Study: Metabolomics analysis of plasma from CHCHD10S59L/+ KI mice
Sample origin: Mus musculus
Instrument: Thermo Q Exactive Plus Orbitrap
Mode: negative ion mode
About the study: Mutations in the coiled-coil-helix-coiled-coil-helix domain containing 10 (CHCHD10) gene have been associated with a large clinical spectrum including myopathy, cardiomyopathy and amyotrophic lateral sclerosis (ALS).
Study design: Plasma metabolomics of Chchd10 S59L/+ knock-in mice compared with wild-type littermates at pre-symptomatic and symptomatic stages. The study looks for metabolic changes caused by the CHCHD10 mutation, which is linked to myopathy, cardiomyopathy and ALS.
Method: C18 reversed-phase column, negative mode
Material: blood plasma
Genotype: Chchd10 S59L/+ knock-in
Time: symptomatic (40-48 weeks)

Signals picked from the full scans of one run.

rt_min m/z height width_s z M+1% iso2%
0.79 788.898 2.9e5 2 - - -
0.79 557.924 2.8e5 2 - - -
0.79 609.938 2.5e5 2 - - -
0.79 751.869 2.5e5 2 - - -
0.79 579.855 2.4e5 2 - - -
0.79 677.925 2.2e5 1 - - -
0.79 761.886 1.6e5 2 - - -
0.80 322.014 1.0e6 2 - - -
0.80 254.026 7.1e5 2 - - -
0.80 405.975 5.5e5 2 1 23 -
0.80 337.988 5.4e5 2 - - -
0.80 473.963 4.6e5 2 1 26 -
0.80 448.960 4.3e5 2 - - -
0.80 457.989 3.9e5 2 - - -
0.80 59.012 3.6e5 1 - - -
0.80 541.950 3.6e5 2 - - -
0.80 292.059 2.5e5 3 - - -
0.80 387.965 2.2e5 2 - - -
0.80 421.949 2.1e5 2 - - -
0.80 625.912 2.1e5 2 - - -
0.80 390.001 6.8e5 2 - - -
0.80 202.012 3.4e5 2 - - -
0.80 489.937 2.5e5 2 - - -
0.80 525.976 2.2e5 2 - - -
0.80 455.952 2.1e5 1 - - -
0.80 286.102 2.0e5 3 - - -
0.80 140.011 1.7e5 3 - - -
0.80 530.000 1.6e5 2 - - -
0.80 270.000 1.5e5 1 - - -
0.81 310.064 5.6e5 2 - - -
0.81 378.051 3.5e5 3 - - -
0.81 214.033 3.0e5 3 - - -
0.81 371.991 2.9e5 2 - - -
0.81 446.039 2.2e5 2 - - -
0.81 361.037 2.0e5 3 - - -
0.81 462.013 1.8e5 2 - - -
0.81 360.046 1.6e5 2 - - -
0.81 236.015 9.4e5 2 - - -
0.81 168.027 6.0e5 3 - - -
0.81 207.968 4.6e5 4 - - -
0.81 304.003 3.1e5 2 - - -
0.81 394.025 2.1e5 2 - - -
0.81 157.011 1.8e5 11 - - -
0.81 658.013 1.5e5 2 - - -
0.82 309.024 5.8e5 2 - - -
0.82 373.949 4.7e5 3 - - -
0.82 58.005 3.3e5 1 - - -
0.82 590.026 3.3e5 2 - - -
0.82 265.048 3.2e5 3 - - -
0.82 522.038 2.7e5 2 - - -
0.82 441.937 2.7e5 2 - - -
0.82 319.977 2.6e5 3 - - -
0.82 271.004 2.5e5 3 - - -
0.82 389.923 1.9e5 2 - - -
0.82 326.038 1.7e5 2 - - -
0.82 438.076 7.3e5 2 - - -
0.82 72.016 5.1e5 2 - - -
0.82 334.025 4.9e5 2 - - -
0.82 402.012 3.6e5 2 - - -
0.82 454.050 3.4e5 3 - - -
0.82 417.987 3.1e5 2 - - -
0.82 425.963 2.2e5 2 - - -
0.82 102.956 2.0e5 3 - - -
0.83 289.988 9.5e5 3 - - -
0.83 232.026 7.6e5 2 - - -
0.83 83.013 6.1e5 2 - - -
0.83 361.025 3.7e5 1 - - -
0.83 293.037 3.5e5 2 - - -
0.83 163.049 2.7e5 2 - - -
0.83 386.063 2.6e5 2 - - -
0.83 381.111 2.5e5 3 - - -
0.83 574.051 2.2e5 2 - - -
0.83 241.023 2.1e5 2 - - -
0.83 376.999 2.1e5 2 - - -
0.83 493.950 1.5e5 2 - - -
0.83 266.037 5.5e5 4 - - -
0.83 506.064 3.8e5 2 - - -
0.83 349.999 2.8e5 2 - - -
0.83 184.915 2.6e5 3 - - -
0.83 525.898 2.1e5 2 - - -
0.83 387.165 1.8e5 1 - - -
0.83 457.911 1.6e5 2 - - -
0.83 125.023 1.1e6 3 - - -
0.83 177.040 7.9e5 4 - - -
0.83 305.961 7.5e5 2 - - -
0.83 357.975 4.7e5 3 - - -
0.83 329.011 3.6e5 3 - - -
0.83 406.876 3.3e5 2 - - -
0.83 288.077 3.3e5 3 - - -
0.83 186.938 2.9e5 2 - - -
0.83 112.015 2.6e5 2 - - -
0.83 480.019 2.2e5 3 - - -
0.83 99.044 2.2e5 3 - - -
0.83 321.936 2.2e5 2 - - -
0.83 509.924 2.1e5 2 - - -
0.83 375.103 2.0e5 2 - - -
0.83 209.066 1.6e5 3 - - -
0.83 474.863 1.5e5 1 - - -
0.84 359.120 9.4e5 3 - - -
0.84 99.007 8.7e5 4 - - -
0.84 338.888 6.8e5 2 - - -
0.84 322.914 6.6e5 2 - - -
0.84 277.973 5.2e5 3 - - -
0.84 79.956 4.1e5 3 - - -
0.84 182.056 3.7e5 3 - - -
0.84 390.902 3.5e5 2 - - -
0.84 115.039 3.3e5 3 - - -
0.84 311.954 3.2e5 2 - - -
0.84 227.077 2.9e5 3 - - -
0.84 97.028 2.8e5 3 - - -
0.84 333.009 2.6e5 1 - - -
0.84 422.850 2.6e5 2 - - -
0.84 263.039 2.3e5 2 - - -
0.84 151.060 2.3e5 2 - - -
0.84 130.050 2.2e5 2 - - -
0.84 286.875 2.1e5 2 - - -
0.84 186.113 1.6e5 8 - - -
0.84 307.085 1.0e6 2 - - -
0.84 207.051 7.8e5 4 - - -
0.84 267.084 7.0e5 2 1 22 -
0.84 250.021 6.6e5 2 - - -
0.84 422.060 6.1e5 2 - - -
0.84 58.005 5.2e5 2 - - -
0.84 248.919 4.9e5 3 - - -
0.84 354.862 4.2e5 3 - - -
0.84 125.006 4.0e5 3 - - -
0.84 277.074 3.7e5 1 - - -
0.84 363.941 3.5e5 2 - - -
0.84 293.012 3.2e5 2 - - -
0.84 379.915 3.0e5 2 - - -
0.84 411.116 2.5e5 3 - - -
0.84 205.052 2.3e5 3 - - -
0.84 318.009 2.3e5 2 - - -
0.84 418.038 2.2e5 2 - - -
0.84 349.095 2.1e5 2 - - -
0.84 171.946 2.1e5 3 - - -
0.84 125.003 2.1e5 3 - - -
0.84 490.048 2.0e5 2 - - -
0.84 322.064 1.8e5 2 - - -
0.84 111.008 1.7e5 3 - - -
0.84 307.064 1.6e5 2 - - -
0.84 502.001 1.5e5 2 - - -
0.84 376.974 1.5e5 2 - - -
0.85 200.017 1.0e6 2 - - -
0.85 237.974 9.9e5 3 - - -
0.85 331.014 5.9e5 2 - - -
0.85 389.134 5.8e5 2 - - -
0.85 339.141 5.0e5 2 - - -
0.85 265.021 4.3e5 2 - - -
0.85 72.008 3.7e5 3 - - -
0.85 173.092 3.4e5 2 - - -
0.85 322.872 3.2e5 2 - - -
0.85 346.988 3.1e5 2 - - -
0.85 353.157 3.0e5 1 - - -
0.85 169.985 3.0e5 2 - - -
0.85 215.991 2.4e5 1 - - -
0.85 301.009 2.3e5 3 - - -
0.85 402.063 2.1e5 2 - - -
0.85 476.017 1.8e5 1 - - -
0.85 159.029 1.8e5 4 - - -
0.85 185.093 1.8e5 1 - - -
0.85 382.093 1.6e5 1 - - -
0.85 286.061 1.1e6 3 - - -
0.85 189.087 1.1e6 2 - - -
0.85 295.953 8.5e5 2 - - -
0.85 114.030 6.5e5 2 - - -
0.85 102.055 5.6e5 3 - - -
0.85 311.928 5.5e5 2 - - -
0.85 341.959 4.7e5 2 - - -
0.85 344.983 4.5e5 2 - - -
0.85 309.032 4.2e5 2 - - -
0.85 373.099 2.9e5 3 - - -
0.85 340.125 2.8e5 2 - - -
0.85 74.023 2.6e5 5 - - -
0.85 470.009 2.6e5 2 - - -
0.85 294.048 2.5e5 1 - - -
0.85 244.963 1.9e5 2 - - -
0.85 419.915 1.8e5 2 - - -
0.86 289.945 9.3e5 2 - - -
0.86 271.068 6.6e5 2 - - -
0.86 139.983 5.8e5 3 - - -
0.86 317.980 5.3e5 2 - - -
0.86 306.898 5.0e5 2 - - -
0.86 175.024 4.9e5 3 - - -
0.86 323.979 3.9e5 3 - - -
0.86 357.933 3.9e5 2 - - -
0.86 368.878 3.9e5 2 - - -
0.86 190.072 3.4e5 2 - - -
0.86 312.131 3.0e5 2 - - -
0.86 108.011 2.4e5 4 - - -
0.86 360.958 2.3e5 2 - - -
0.86 250.094 2.3e5 2 - - -
0.86 336.142 2.3e5 1 - - -
0.86 180.033 2.3e5 2 - - -
0.86 259.941 1.6e5 2 - - -
0.86 365.006 1.1e6 2 - - -
0.86 312.995 7.3e5 3 - - -
0.86 125.023 6.2e5 1 - - -
0.86 295.006 6.1e5 2 - - -
0.86 266.906 5.9e5 2 - - -
